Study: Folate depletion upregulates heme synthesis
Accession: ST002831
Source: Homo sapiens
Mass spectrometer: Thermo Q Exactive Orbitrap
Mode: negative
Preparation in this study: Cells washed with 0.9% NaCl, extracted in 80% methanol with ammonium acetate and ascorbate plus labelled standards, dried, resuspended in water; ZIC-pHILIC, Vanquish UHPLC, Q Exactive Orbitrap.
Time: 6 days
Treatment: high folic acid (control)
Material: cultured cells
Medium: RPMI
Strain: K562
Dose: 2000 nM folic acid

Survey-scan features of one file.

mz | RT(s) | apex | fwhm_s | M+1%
174.041 | 583 | 1.3e8 | 13 | 7
128.035 | 583 | 2.6e7 | 13 | 5
102.056 | 583 | 1.4e7 | 13 | 4
182.059 | 583 | 1.2e7 | 17 | 6
130.051 | 583 | 7.6e6 | 13 | 6
168.028 | 583 | 1.9e6 | 13 | 6
156.030 | 583 | 1.3e6 | 15 | -
96.969 | 586 | 1.4e7 | 13 | -
244.059 | 586 | 8.3e6 | 14 | 6
122.985 | 586 | 1.3e6 | 17 | -
408.078 | 591 | 8.0e6 | 18 | 15
297.036 | 592 | 7.7e6 | 13 | 10
135.030 | 592 | 4.3e6 | 19 | -
199.025 | 592 | 3.3e6 | 21 | 9
197.009 | 592 | 2.0e6 | 21 | 11
267.072 | 592 | 1.1e6 | 14 | 9
132.030 | 594 | 5.3e7 | 13 | 4
279.053 | 594 | 2.0e6 | 4 | 10
154.012 | 594 | 8.9e5 | 11 | -
171.006 | 596 | 8.0e6 | 11 | 4
201.004 | 596 | 2.2e6 | 13 | 8
304.067 | 598 | 1.7e7 | 11 | 13
278.051 | 598 | 3.3e6 | 14 | -
267.014 | 598 | 8.8e5 | 54 | 15
426.022 | 601 | 4.9e6 | 14 | 12
88.040 | 601 | 2.7e6 | 17 | 3
337.106 | 601 | 1.0e6 | 7 | 12
160.025 | 603 | 2.9e6 | 11 | 6
212.020 | 603 | 1.0e6 | 15 | -
337.055 | 604 | 5.3e6 | 11 | 9
164.056 | 605 | 1.6e7 | 19 | 5
129.019 | 605 | 1.3e6 | 13 | 6
147.030 | 607 | 1.1e7 | 15 | 6
115.004 | 607 | 3.1e6 | 17 | 5
71.014 | 607 | 2.3e6 | 15 | 4
87.009 | 607 | 1.4e6 | 15 | 4
158.993 | 607 | 1.1e6 | 15 | -
175.025 | 607 | 1.0e6 | 15 | -
606.074 | 609 | 2.4e7 | 13 | 20
191.020 | 609 | 4.2e6 | 17 | 6
302.533 | 609 | 4.0e6 | 13 | 20
89.024 | 609 | 1.4e6 | 15 | 3
117.019 | 609 | 1.2e6 | 13 | 4
240.051 | 610 | 1.2e6 | 16 | 12
94.981 | 611 | 2.8e6 | 56 | -
613.142 | 613 | 1.5e6 | 13 | 22
168.991 | 614 | 3.2e6 | 11 | 3
338.989 | 614 | 9.1e5 | 7 | 5
100.004 | 616 | 1.8e6 | 11 | 4
99.009 | 616 | 1.2e6 | 13 | 4
202.036 | 616 | 9.6e5 | 13 | -
143.994 | 616 | 9.4e5 | 13 | 5
142.014 | 616 | 8.9e5 | 13 | 6
231.051 | 620 | 4.5e6 | 11 | 9
227.997 | 624 | 1.3e6 | 16 | -
239.016 | 627 | 1.0e6 | 11 | 5
135.030 | 629 | 5.5e6 | 20 | -
229.012 | 631 | 1.2e6 | 21 | 7
90.971 | 633 | 9.3e5 | 67 | -
188.020 | 633 | 8.7e5 | 15 | 6
304.067 | 635 | 5.6e6 | 10 | 12
105.019 | 635 | 5.0e6 | 7 | -
103.004 | 635 | 1.4e6 | 13 | 3
320.062 | 635 | 1.1e6 | 20 | -
259.022 | 640 | 4.5e6 | 20 | 6
206.030 | 642 | 4.0e6 | 15 | 7
174.004 | 642 | 3.5e6 | 13 | 6
130.014 | 642 | 3.0e6 | 13 | 4
112.004 | 642 | 2.3e6 | 11 | 4
102.020 | 642 | 2.1e6 | 13 | 4
333.059 | 642 | 1.9e6 | 14 | 10
321.027 | 642 | 1.8e6 | 15 | -
392.028 | 645 | 2.9e6 | 12 | 13
133.014 | 646 | 4.6e7 | 13 | -
363.001 | 646 | 8.4e6 | 12 | 12
319.011 | 646 | 8.3e6 | 9 | 11
115.004 | 646 | 5.5e6 | 13 | 4
177.004 | 646 | 5.5e6 | 19 | 6
86.025 | 646 | 3.3e6 | 13 | 3
275.021 | 646 | 2.2e6 | 8 | 9
348.038 | 646 | 2.1e6 | 10 | 14
362.005 | 646 | 2.1e6 | 10 | -
318.015 | 646 | 2.0e6 | 9 | -
221.060 | 646 | 1.3e6 | 11 | -
114.019 | 646 | 1.1e6 | 15 | -
96.969 | 648 | 3.3e6 | 19 | -
94.980 | 648 | 2.7e6 | 13 | -
365.053 | 649 | 6.3e6 | 9 | 12
343.031 | 649 | 2.3e6 | 12 | 15
364.057 | 649 | 1.5e6 | 9 | -
289.033 | 650 | 1.7e6 | 13 | -
321.046 | 652 | 2.3e6 | 10 | 14
179.056 | 653 | 4.1e7 | 13 | 7
161.045 | 653 | 2.9e6 | 13 | 6
198.004 | 653 | 9.1e5 | 15 | 8
235.013 | 654 | 1.1e6 | 12 | 9
505.988 | 655 | 6.1e7 | 14 | 11
426.022 | 655 | 6.8e6 | 14 | 9
527.956 | 655 | 5.5e6 | 14 | 24
263.475 | 655 | 4.2e6 | 13 | 19
